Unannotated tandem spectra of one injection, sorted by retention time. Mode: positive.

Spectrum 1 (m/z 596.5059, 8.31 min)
99.1122 [20]
109.1035 [16]
133.0871 [39]
134.1084 [20]
149.1395 [19]
155.1877 [20]
175.1182 [18]
177.1123 [16]
227.1245 [14]
249.0319 [14]
283.2537 [17]
287.2361 [22]
297.3155 [18]
299.2663 [15]
309.2848 [20]
311.2959 [20]
312.3000 [15]
329.2202 [15]
344.2275 [16]
383.3706 [19]
389.6546 [18]
405.3465 [44]
409.2874 [17]
409.3415 [40]
412.3678 [17]
503.3204 [16]
579.4910 [100]
580.4744 [26]
593.2988 [17]
593.4057 [65]
593.6014 [15]
593.9131 [20]
594.3891 [44]
594.4596 [44]
594.9041 [50]
596.5067 [99]

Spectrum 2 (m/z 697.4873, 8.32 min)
87.0426 [4]
133.0928 [3]
171.1389 [2]
173.1334 [2]
177.1143 [2]
187.1239 [2]
189.1211 [2]
190.9893 [2]
199.1300 [2]
239.1646 [2]
283.1681 [2]
283.2622 [2]
307.2654 [2]
309.2796 [4]
311.2943 [6]
361.1837 [2]
370.1761 [2]
396.2744 [2]
411.2363 [2]
510.8073 [2]
559.3274 [2]
559.4795 [2]
584.8386 [2]
656.4342 [2]
659.3988 [2]
677.5056 [2]
681.5031 [2]
693.4081 [2]
693.9421 [2]
694.4498 [6]
694.5473 [4]
694.9516 [4]
695.4479 [7]
695.5021 [6]
695.9254 [2]
697.4846 [100]

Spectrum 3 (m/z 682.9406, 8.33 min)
87.0403 [10]
133.0859 [15]
135.1282 [10]
163.1069 [13]
164.0541 [12]
171.1376 [14]
181.1574 [9]
184.0785 [24]
195.1185 [11]
199.1311 [11]
223.1023 [14]
227.1212 [11]
239.1763 [10]
301.2112 [11]
307.2628 [14]
309.2782 [35]
311.2894 [13]
339.3277 [14]
383.2189 [10]
387.1748 [10]
393.3528 [11]
425.2590 [13]
489.4135 [11]
658.9040 [11]
664.6337 [19]
671.9492 [16]
675.4440 [10]
679.4621 [82]
679.9532 [34]
680.3425 [11]
680.4695 [100]
680.9453 [44]
681.3473 [10]
681.4277 [59]
682.9312 [94]

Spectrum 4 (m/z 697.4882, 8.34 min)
85.0295 [2]
85.0994 [5]
109.0965 [2]
116.0612 [2]
177.1120 [3]
199.1385 [4]
227.1341 [3]
239.1684 [3]
241.1419 [2]
253.1436 [2]
263.2364 [3]
283.2852 [3]
307.1923 [2]
309.2820 [3]
310.2827 [3]
314.2773 [2]
351.1266 [2]
384.2045 [2]
404.1814 [2]
413.3534 [2]
457.3358 [2]
540.4951 [2]
577.4672 [2]
659.4283 [3]
674.7726 [2]
688.4775 [2]
693.9417 [5]
694.4362 [4]
694.4617 [5]
694.9368 [8]
695.0948 [3]
695.4201 [2]
695.4695 [9]
695.5835 [4]
695.9368 [4]
697.4852 [100]

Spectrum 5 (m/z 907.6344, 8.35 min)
123.0745 [2]
215.1294 [4]
223.0931 [2]
226.9540 [2]
234.1630 [2]
283.2617 [4]
293.1177 [3]
309.2759 [11]
339.3308 [4]
362.7340 [3]
441.7792 [2]
595.3361 [4]
649.3960 [2]
820.2507 [2]
840.5179 [3]
876.5223 [3]
879.5503 [2]
903.2137 [2]
903.5549 [3]
903.6120 [5]
903.6836 [4]
904.0857 [6]
904.5461 [7]
904.6035 [10]
904.6482 [7]
905.0899 [8]
905.5040 [3]
905.5681 [8]
905.6302 [7]
906.0627 [4]
907.6334 [100]

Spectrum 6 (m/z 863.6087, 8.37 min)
107.0847 [2]
131.0840 [1]
153.0957 [2]
199.1393 [2]
215.1290 [2]
286.1700 [2]
309.2758 [3]
311.2922 [2]
339.3308 [2]
391.1371 [2]
415.2434 [2]
429.3830 [2]
430.3350 [2]
430.3738 [3]
437.3461 [2]
505.3529 [1]
518.3975 [2]
667.4023 [2]
763.5322 [2]
840.4796 [2]
844.5515 [2]
853.5386 [2]
859.5455 [5]
859.8483 [2]
860.0489 [3]
860.0944 [2]
860.4566 [2]
860.5499 [10]
860.6602 [4]
860.8305 [2]
861.0232 [3]
861.0745 [5]
861.5502 [10]
861.8777 [2]
862.0308 [6]
863.6086 [100]

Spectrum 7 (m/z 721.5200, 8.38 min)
97.0961 [3]
155.0688 [2]
166.0932 [2]
168.1247 [3]
169.0897 [3]
171.1017 [2]
183.1266 [2]
185.1143 [2]
199.1335 [2]
199.1741 [3]
227.2004 [8]
239.1610 [3]
243.1259 [3]
243.2084 [3]
259.1186 [3]
277.2268 [3]
283.2815 [2]
309.2790 [12]
311.2896 [3]
312.3042 [3]
347.1748 [5]
445.2642 [2]
497.3481 [3]
537.8593 [2]
619.3969 [3]
649.9348 [2]
672.9637 [2]
717.5520 [3]
718.4883 [7]
718.5583 [4]
718.9722 [3]
719.4708 [11]
719.5275 [7]
719.7750 [3]
719.9858 [5]
721.5251 [100]

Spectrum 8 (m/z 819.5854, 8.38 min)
125.0004 [1]
143.1090 [2]
172.0950 [1]
184.0748 [12]
185.0746 [2]
186.0775 [1]
215.1257 [3]
309.2775 [4]
311.2913 [2]
321.2426 [2]
340.3311 [1]
341.3343 [1]
459.2171 [1]
507.2822 [1]
569.3470 [1]
632.4515 [1]
680.4626 [2]
708.4318 [2]
787.9934 [1]
798.5098 [1]
809.5590 [1]
811.5488 [1]
812.0425 [1]
815.4915 [2]
815.5381 [3]
815.6183 [1]
815.7014 [3]
816.0597 [3]
816.5312 [6]
816.6306 [2]
816.7057 [1]
817.0015 [3]
817.5614 [11]
817.7186 [2]
818.0350 [4]
819.5813 [100]

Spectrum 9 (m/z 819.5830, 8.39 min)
87.0434 [2]
99.0828 [2]
129.0731 [1]
153.1204 [2]
165.0896 [2]
169.1595 [1]
184.0456 [2]
184.0747 [10]
185.0730 [2]
215.1281 [2]
290.1789 [2]
293.2073 [2]
307.2674 [2]
309.2660 [2]
311.2931 [4]
325.2751 [1]
337.2451 [1]
752.9243 [1]
761.1691 [1]
789.0237 [1]
815.4659 [2]
815.5566 [7]
815.6334 [3]
816.0238 [4]
816.0710 [6]
816.5193 [6]
816.5645 [6]
816.6271 [4]
816.7061 [2]
817.0346 [5]
817.4062 [1]
817.5643 [10]
818.0165 [4]
819.5788 [100]

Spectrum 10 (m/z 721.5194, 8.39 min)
108.0826 [3]
127.0410 [2]
133.0849 [3]
137.1374 [2]
142.0861 [2]
144.0777 [2]
277.2076 [2]
283.2633 [2]
309.2757 [3]
310.2940 [4]
318.2423 [2]
339.3323 [2]
347.1629 [2]
389.2296 [2]
433.2363 [2]
455.3327 [2]
476.3159 [2]
485.3567 [2]
533.3829 [2]
556.9801 [2]
590.3836 [2]
697.4854 [2]
702.9614 [2]
717.5063 [3]
717.9663 [4]
718.1149 [2]
718.4718 [6]
718.5463 [3]
718.9585 [4]
719.3393 [3]
719.4513 [7]
719.5025 [6]
719.9993 [2]
721.5236 [100]

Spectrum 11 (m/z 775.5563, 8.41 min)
115.0754 [2]
117.0935 [1]
161.1275 [1]
175.1331 [1]
177.1166 [1]
184.0708 [1]
185.1155 [1]
186.1251 [2]
199.1317 [1]
254.1453 [1]
283.2611 [1]
302.2058 [1]
305.8671 [1]
309.2816 [2]
335.2151 [1]
340.3290 [1]
445.2983 [1]
463.2513 [1]
612.5195 [1]
696.4406 [1]
747.9401 [1]
748.9988 [1]
753.5248 [1]
767.9943 [1]
768.4251 [1]
771.5037 [5]
771.5627 [2]
771.6068 [2]
772.0103 [2]
772.0671 [2]
772.5001 [3]
773.0037 [4]
773.5115 [5]
773.6561 [1]
773.9959 [2]
775.5552 [100]

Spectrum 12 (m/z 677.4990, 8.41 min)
83.0488 [2]
111.1181 [3]
139.1114 [3]
166.1328 [3]
184.0712 [3]
199.0984 [3]
199.1674 [3]
205.1025 [2]
215.1261 [2]
227.1366 [3]
241.1756 [2]
262.1595 [2]
283.1859 [3]
309.1648 [2]
311.2980 [3]
331.1748 [2]
339.3261 [2]
407.2328 [2]
411.3579 [2]
423.2469 [2]
429.3929 [3]
608.3879 [4]
662.3635 [2]
673.4702 [4]
673.9500 [3]
674.4609 [5]
674.6348 [2]
674.9530 [2]
675.4302 [12]
675.4753 [8]
675.9506 [4]
677.4976 [100]

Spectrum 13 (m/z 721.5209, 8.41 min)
89.0624 [2]
97.0989 [1]
155.0667 [3]
171.0646 [4]
184.0729 [2]
199.0988 [1]
200.1105 [1]
227.1346 [2]
259.1489 [2]
283.2642 [2]
293.2061 [1]
309.2757 [2]
310.2812 [2]
311.2205 [2]
311.2965 [3]
339.3250 [2]
437.2127 [2]
478.3399 [1]
511.4166 [2]
533.3732 [2]
610.4362 [1]
681.9733 [2]
701.4550 [2]
710.4432 [1]
711.4910 [2]
717.4761 [2]
718.4655 [2]
718.4999 [3]
718.5480 [2]
718.9642 [3]
719.4568 [4]
719.4921 [5]
719.5375 [3]
719.9530 [3]
720.0039 [2]
721.5199 [100]

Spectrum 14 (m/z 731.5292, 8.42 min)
124.0825 [1]
177.1126 [1]
200.1363 [1]
265.2682 [1]
307.2622 [1]
309.2799 [2]
310.2872 [1]
311.2900 [1]
329.0777 [1]
340.3259 [1]
427.7867 [1]
466.5613 [1]
477.3107 [1]
568.5004 [1]
569.4943 [1]
616.7953 [1]
659.4639 [1]
727.4349 [1]
727.4764 [1]
727.5318 [1]
727.5853 [1]
727.9704 [1]
728.3539 [1]
728.4570 [3]
728.4977 [2]
728.5483 [1]
728.8026 [1]
728.9632 [3]
729.0230 [1]
729.4576 [6]
729.5101 [4]
729.5764 [1]
729.6185 [1]
729.7825 [2]
729.9696 [2]
731.5291 [100]

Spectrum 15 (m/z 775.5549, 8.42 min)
115.0681 [2]
172.1285 [2]
215.1313 [2]
217.1021 [1]
251.1439 [2]
257.1440 [1]
265.1617 [2]
283.2693 [1]
293.2136 [1]
307.2337 [2]
309.2795 [3]
310.2831 [2]
311.1768 [2]
339.3281 [1]
340.2863 [1]
340.3377 [1]
387.1278 [1]
463.2290 [1]
517.3810 [1]
588.3256 [1]
642.4293 [1]
716.4769 [1]
757.4179 [1]
757.5834 [1]
771.5188 [4]
771.5937 [2]
772.0167 [10]
772.4457 [2]
772.5125 [7]
772.5898 [4]
773.0004 [6]
773.4854 [9]
773.5600 [7]
773.9601 [2]
774.0266 [2]
775.5532 [100]

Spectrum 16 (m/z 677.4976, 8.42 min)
115.0776 [2]
129.0629 [2]
135.1179 [1]
136.1197 [1]
147.1337 [1]
157.1229 [1]
169.1249 [2]
184.1364 [2]
199.0928 [2]
201.0701 [2]
207.1443 [1]
229.2099 [1]
237.1935 [1]
283.2584 [2]
287.1452 [2]
309.2883 [2]
310.2834 [1]
311.2942 [3]
339.3247 [2]
358.2762 [1]
415.2483 [1]
560.3925 [1]
634.3516 [2]
674.4865 [3]
674.6090 [1]
674.9543 [4]
675.3057 [1]
675.4420 [7]
675.4666 [7]
675.8818 [2]
675.9327 [3]
677.4968 [100]

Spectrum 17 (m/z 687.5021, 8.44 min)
97.0988 [1]
133.0961 [1]
137.0604 [1]
145.0952 [1]
177.0479 [1]
177.1103 [1]
188.1057 [2]
195.8044 [1]
213.1207 [1]
223.0671 [1]
279.1390 [1]
285.0106 [1]
300.0665 [1]
303.2347 [1]
309.2701 [2]
323.2615 [1]
333.1678 [1]
355.0725 [1]
356.0691 [1]
359.0230 [1]
432.2534 [1]
519.8359 [1]
673.3755 [1]
679.9619 [1]
683.4741 [1]
684.4316 [2]
684.4683 [1]
684.5389 [2]
684.9112 [2]
684.9396 [2]
685.4324 [1]
685.4850 [8]
685.7715 [1]
685.9146 [2]
685.9877 [1]
687.5008 [100]

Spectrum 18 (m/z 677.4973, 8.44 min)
125.0252 [1]
157.1252 [2]
176.1274 [2]
184.0714 [2]
185.0784 [1]
188.0789 [1]
196.0967 [1]
199.0938 [2]
229.1398 [1]
235.1634 [2]
252.2392 [1]
255.2204 [2]
275.2778 [1]
281.2885 [1]
287.1522 [2]
292.2053 [1]
309.2800 [4]
310.2785 [1]
311.2928 [3]
339.3234 [5]
393.1854 [1]
406.2356 [2]
422.2233 [2]
447.2750 [1]
485.3428 [2]
510.2388 [1]
589.4111 [1]
619.4180 [1]
661.0032 [2]
674.4723 [5]
674.5905 [1]
674.9426 [4]
675.4395 [6]
675.4849 [7]
677.4955 [100]

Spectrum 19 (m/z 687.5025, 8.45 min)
89.0572 [1]
151.0774 [1]
187.1424 [1]
193.1543 [1]
199.1337 [1]
199.1580 [1]
232.1600 [1]
284.2686 [1]
309.2816 [1]
312.2977 [1]
339.3232 [1]
340.3295 [1]
355.0700 [1]
365.8934 [1]
371.1161 [1]
375.2028 [2]
411.3681 [1]
483.3955 [1]
525.3549 [1]
526.8170 [1]
548.8339 [1]
598.1957 [1]
622.3672 [1]
626.3459 [1]
653.3516 [1]
672.4536 [1]
684.0736 [1]
684.4794 [1]
684.9252 [1]
685.4397 [2]
685.4921 [4]
685.9308 [1]
687.5027 [100]

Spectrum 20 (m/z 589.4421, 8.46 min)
110.1029 [2]
117.0902 [2]
121.0241 [2]
152.1505 [3]
156.0737 [2]
171.0686 [3]
184.0711 [2]
197.0930 [2]
198.1273 [2]
199.1618 [3]
223.9483 [3]
245.9394 [2]
267.2737 [2]
267.9484 [2]
282.2751 [2]
290.9269 [2]
309.2966 [2]
310.3075 [4]
313.0959 [2]
327.1155 [2]
411.3661 [7]
416.3200 [2]
427.3591 [5]
433.2568 [2]
455.9863 [2]
503.3242 [4]
558.0165 [4]
558.0568 [2]
563.1952 [2]
586.0341 [3]
586.3857 [4]
587.0378 [2]
587.3945 [4]
587.4404 [4]
587.5229 [2]
589.4460 [100]

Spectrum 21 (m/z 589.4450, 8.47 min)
95.0871 [1]
116.0841 [2]
123.1147 [2]
127.0370 [2]
147.1252 [2]
179.1810 [2]
199.0943 [3]
209.1527 [2]
215.0843 [2]
231.8923 [2]
267.2730 [2]
273.1508 [2]
273.9442 [2]
308.2658 [2]
313.2893 [2]
325.1866 [2]
325.2451 [2]
377.1857 [2]
391.2034 [2]
400.3820 [2]
409.3480 [2]
411.3597 [2]
413.3689 [2]
418.1764 [2]
427.3518 [2]
471.4008 [2]
480.9625 [2]
483.2999 [2]
558.0198 [4]
564.2762 [2]
569.4528 [2]
576.4220 [2]
586.0534 [6]
587.4130 [2]
587.4784 [2]
589.4432 [100]

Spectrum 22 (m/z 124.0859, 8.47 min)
84.0440 [3]
107.9491 [3]
124.0859 [100]

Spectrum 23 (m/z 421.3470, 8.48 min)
80.9761 [11]
109.1021 [8]
111.1117 [7]
121.1042 [22]
123.0797 [7]
127.1450 [10]
136.1131 [7]
142.9789 [7]
145.1045 [7]
149.0294 [12]
150.9782 [7]
158.1100 [7]
161.0975 [9]
169.0888 [10]
175.1524 [27]
184.0793 [12]
191.1770 [15]
193.1706 [20]
197.1167 [9]
200.1580 [11]
213.1783 [11]
217.1595 [87]
217.1931 [14]
218.1600 [29]
218.1891 [8]
219.0412 [9]
231.1688 [7]
251.1279 [8]
290.8187 [8]
323.2558 [10]
325.2498 [15]
403.3316 [13]
404.3348 [10]
419.1913 [11]
419.2615 [8]
421.3426 [100]

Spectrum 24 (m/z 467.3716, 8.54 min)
80.9510 [4]
83.0838 [2]
95.0818 [2]
137.0956 [3]
143.0235 [4]
155.0782 [3]
177.1313 [5]
181.0867 [4]
185.0967 [2]
215.1291 [3]
221.1344 [3]
275.1476 [3]
275.2144 [2]
290.9193 [3]
293.2071 [2]
297.2549 [3]
305.0861 [3]
315.0541 [2]
341.1623 [3]
348.2785 [4]
355.3574 [3]
382.2383 [3]
389.2256 [2]
410.1353 [3]
410.3422 [3]
424.2539 [3]
430.2990 [2]
449.8095 [3]
457.2795 [2]
464.3397 [2]
465.2204 [7]
465.3624 [4]
467.3694 [100]

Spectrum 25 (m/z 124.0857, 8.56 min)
83.0594 [4]
100.9455 [2]
124.0857 [100]

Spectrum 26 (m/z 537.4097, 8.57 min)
99.0800 [4]
105.0643 [3]
119.1006 [3]
135.1190 [4]
156.0713 [3]
157.1029 [9]
158.0941 [3]
167.1175 [4]
189.1650 [3]
195.0786 [5]
207.0998 [3]
219.1402 [4]
221.1572 [4]
225.1012 [3]
253.1347 [3]
282.2693 [4]
283.0832 [3]
291.2612 [3]
311.1969 [3]
311.3087 [4]
314.9438 [3]
321.2029 [3]
331.1517 [3]
334.1339 [3]
366.3755 [3]
427.2502 [3]
436.2261 [3]
459.3069 [4]
464.0410 [4]
505.6147 [4]
512.3801 [3]
518.3541 [3]
534.4568 [3]
535.3747 [9]
535.4105 [15]
537.4122 [100]

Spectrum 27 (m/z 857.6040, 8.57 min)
99.0428 [5]
99.0834 [5]
150.1315 [6]
201.1155 [6]
267.1294 [7]
283.2652 [9]
294.2499 [5]
309.2798 [5]
311.2925 [10]
325.2715 [5]
346.2149 [5]
397.7580 [5]
471.3474 [5]
581.8292 [5]
603.3677 [7]
605.3805 [5]
632.8641 [5]
772.4813 [5]
775.4795 [5]
792.2834 [5]
843.4285 [7]
846.5602 [5]
853.0223 [8]
853.5421 [15]
853.6151 [16]
854.0367 [20]
854.5447 [15]
854.6011 [11]
855.0757 [5]
855.5449 [18]
855.6165 [20]
855.9993 [5]
856.0572 [15]
857.5950 [100]

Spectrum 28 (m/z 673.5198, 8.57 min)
121.1035 [4]
155.1449 [4]
171.1077 [5]
174.1172 [3]
175.1519 [4]
195.0988 [4]
201.9836 [3]
203.1064 [4]
305.2527 [4]
309.2763 [6]
311.2955 [6]
374.2703 [4]
393.3482 [4]
411.3632 [5]
414.7202 [4]
417.2223 [8]
423.3633 [5]
525.2921 [3]
589.4320 [4]
598.9166 [4]
603.8719 [4]
620.3613 [5]
654.5133 [4]
669.9646 [4]
670.4363 [9]
670.5085 [3]
670.5844 [7]
670.9240 [7]
671.2327 [5]
671.3324 [5]
671.4316 [10]
671.4681 [9]
671.5070 [20]
671.8881 [6]
671.9664 [4]
673.5222 [100]

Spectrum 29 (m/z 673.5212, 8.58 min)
80.0591 [3]
109.0992 [3]
125.0948 [3]
136.1226 [4]
156.0843 [3]
181.1642 [4]
205.1209 [3]
216.1546 [3]
228.1405 [4]
235.1278 [3]
267.2114 [4]
292.3055 [3]
307.2050 [3]
393.3598 [3]
407.1701 [4]
411.3510 [4]
415.3149 [3]
417.2177 [4]
424.2686 [3]
426.3853 [3]
429.3822 [3]
431.2732 [3]
615.4852 [3]
657.4655 [3]
658.4167 [3]
670.3502 [3]
670.4330 [8]
670.5031 [8]
670.9506 [4]
671.3516 [5]
671.4351 [13]
671.5035 [36]
671.9539 [6]
673.5224 [100]

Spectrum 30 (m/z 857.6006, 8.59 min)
99.0786 [11]
127.0592 [7]
132.0877 [7]
133.0839 [8]
177.1191 [11]
183.0675 [8]
199.1368 [11]
215.1511 [7]
277.2127 [8]
293.2105 [9]
311.2928 [17]
325.2723 [8]
375.2593 [7]
429.2812 [7]
459.2662 [13]
524.8408 [7]
581.3708 [8]
595.9211 [9]
663.4888 [10]
769.0115 [9]
771.4936 [11]
777.4774 [9]
818.4200 [7]
853.5461 [25]
854.0610 [35]
854.2973 [7]
854.5596 [27]
854.6199 [16]
854.6883 [7]
855.0297 [17]
855.0663 [14]
855.5635 [48]
855.9907 [10]
856.0544 [24]
857.5926 [100]

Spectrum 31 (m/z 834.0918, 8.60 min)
117.0914 [44]
161.1307 [20]
175.1397 [23]
184.0749 [49]
186.1223 [46]
233.1751 [30]
283.2628 [17]
303.1763 [16]
303.2333 [15]
309.2827 [49]
311.2950 [47]
339.3239 [16]
349.2684 [23]
387.2360 [14]
505.3647 [18]
535.3380 [16]
549.4092 [16]
584.3515 [15]
613.8631 [19]
634.5866 [17]
693.3916 [15]
781.9840 [15]
803.0024 [19]
814.4970 [27]
818.5503 [18]
829.5158 [18]
830.0256 [32]
830.5651 [50]
831.0231 [47]
831.5448 [100]
831.6687 [15]
832.0388 [82]
832.1702 [17]
832.4461 [16]
832.5217 [82]
832.5592 [56]

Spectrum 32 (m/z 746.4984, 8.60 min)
93.0717 [13]
123.0405 [11]
124.0836 [10]
169.0501 [10]
175.1372 [16]
187.1353 [18]
199.1507 [10]
263.1291 [12]
273.1920 [10]
284.2640 [10]
287.1618 [12]
309.2817 [12]
311.2783 [13]
325.2720 [19]
331.2299 [14]
424.3915 [10]
437.2348 [10]
480.6747 [14]
581.3029 [11]
592.3774 [10]
637.4989 [11]
644.5358 [10]
655.9576 [11]
688.7554 [10]
742.5170 [17]
742.8234 [11]
742.9698 [25]
743.3249 [10]
743.4779 [41]
743.5618 [30]
743.9753 [43]
744.4883 [80]
744.5588 [33]
744.9683 [20]
746.4984 [100]

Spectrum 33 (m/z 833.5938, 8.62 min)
87.0422 [18]
117.0898 [47]
157.1217 [23]
158.1272 [15]
168.1204 [16]
184.0716 [61]
195.0958 [16]
215.1539 [15]
244.1631 [34]
264.1780 [16]
273.1843 [30]
302.2070 [16]
302.7219 [15]
303.1862 [16]
309.2795 [16]
310.2829 [16]
311.1697 [18]
381.2460 [15]
389.2657 [18]
445.2605 [16]
624.3910 [15]
733.1114 [17]
769.5450 [18]
818.4909 [18]
820.5193 [16]
829.5258 [32]
829.5869 [42]
829.6644 [19]
830.0206 [60]
830.5334 [100]
830.6010 [47]
831.0138 [34]
831.5394 [67]
831.6094 [56]
832.0617 [32]

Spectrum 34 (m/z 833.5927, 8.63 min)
101.0990 [24]
117.0897 [70]
133.0881 [16]
175.1313 [45]
184.0755 [18]
215.1441 [50]
233.1754 [44]
243.1644 [16]
244.1662 [20]
259.0764 [19]
277.2154 [19]
291.2197 [21]
301.1168 [20]
302.2044 [30]
307.2672 [22]
309.2795 [33]
311.2901 [18]
360.2309 [15]
561.3584 [18]
694.4175 [16]
721.4597 [20]
813.5047 [19]
821.7656 [19]
829.5348 [65]
829.6332 [23]
830.0743 [16]
830.5305 [75]
830.6509 [32]
830.8867 [19]
831.0392 [79]
831.1859 [23]
831.5252 [100]
831.5822 [76]
832.0128 [31]
832.0445 [29]
833.5998 [52]

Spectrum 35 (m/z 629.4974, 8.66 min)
107.0796 [3]
177.0922 [3]
181.0785 [3]
193.0951 [3]
195.1017 [3]
199.1351 [3]
219.1355 [3]
222.1354 [3]
227.1433 [3]
259.1490 [4]
324.2661 [4]
327.2559 [3]
371.2010 [3]
371.2771 [3]
375.2006 [3]
379.2104 [3]
408.2233 [3]
411.3395 [3]
411.3688 [4]
421.3826 [3]
438.6743 [3]
445.2850 [4]
445.7610 [3]
471.3389 [4]
488.3078 [3]
510.9037 [3]
578.3804 [3]
627.2246 [4]
627.4146 [10]
627.4790 [20]
627.5414 [4]
629.4944 [100]

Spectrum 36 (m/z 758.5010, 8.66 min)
117.0891 [6]
123.1194 [6]
133.0979 [6]
166.1336 [6]
184.0739 [6]
185.1170 [5]
215.1420 [8]
252.1359 [6]
307.2640 [8]
309.2822 [19]
321.2368 [5]
341.1942 [5]
410.3592 [5]
412.3710 [5]
441.3312 [5]
467.3095 [6]
501.2881 [6]
563.3762 [6]
569.4011 [6]
602.8950 [5]
622.3682 [5]
630.9225 [5]
669.9220 [6]
731.4363 [5]
740.4954 [7]
748.1197 [5]
754.4911 [6]
754.9837 [8]
755.4816 [16]
755.5551 [12]
755.9727 [14]
756.0149 [14]
756.4977 [20]
756.5710 [12]
756.9631 [13]
758.4974 [100]

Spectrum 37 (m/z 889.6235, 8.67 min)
140.1459 [5]
143.1154 [4]
203.1146 [5]
215.1437 [5]
228.2054 [9]
291.2224 [4]
308.2636 [5]
309.2702 [6]
310.2765 [5]
475.2527 [6]
575.3586 [5]
689.4351 [5]
718.4850 [8]
804.5313 [5]
815.8834 [5]
885.2796 [4]
885.5561 [9]
885.6262 [9]
885.6871 [6]
886.0620 [12]
886.2211 [6]
886.4844 [7]
886.5643 [11]
886.6368 [7]
886.6916 [5]
887.2065 [4]
887.4424 [5]
887.5781 [26]
887.6790 [4]
888.0689 [14]
889.6291 [100]

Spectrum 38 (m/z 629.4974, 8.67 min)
116.0688 [3]
125.1247 [2]
143.0805 [3]
150.0999 [3]
153.0868 [3]
185.1203 [3]
187.1360 [2]
189.1289 [3]
193.0831 [3]
199.1351 [3]
207.0954 [2]
221.1451 [2]
223.8095 [2]
242.2563 [2]
261.0453 [2]
311.2992 [3]
313.1834 [2]
316.2558 [3]
325.2711 [3]
371.2596 [3]
385.1555 [3]
411.3628 [7]
412.3607 [3]
429.3867 [3]
525.2049 [2]
622.0791 [2]
624.4155 [3]
625.5629 [2]
625.9230 [5]
626.0370 [2]
626.5039 [2]
626.9412 [5]
627.0179 [4]
627.3336 [2]
627.4810 [23]
629.4978 [100]

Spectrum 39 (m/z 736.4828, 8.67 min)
87.0413 [13]
91.0473 [9]
140.1182 [9]
166.1245 [9]
255.1982 [10]
261.1427 [10]
307.2733 [15]
309.2831 [14]
309.3427 [9]
317.1488 [10]
324.2676 [10]
325.2718 [9]
334.1717 [9]
345.2283 [11]
353.3452 [10]
407.3636 [11]
422.3430 [9]
438.7334 [9]
455.2213 [9]
512.3120 [10]
565.0432 [13]
570.0002 [9]
581.3035 [11]
592.3216 [9]
605.4864 [9]
620.5360 [9]
637.4285 [9]
713.5042 [10]
717.0104 [17]
732.5726 [14]
733.4827 [65]
733.7078 [9]
733.9824 [27]
734.4948 [23]
734.9783 [12]
736.4816 [100]

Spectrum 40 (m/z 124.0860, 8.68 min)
83.0595 [1]
84.0505 [1]
113.9558 [1]
124.0859 [100]
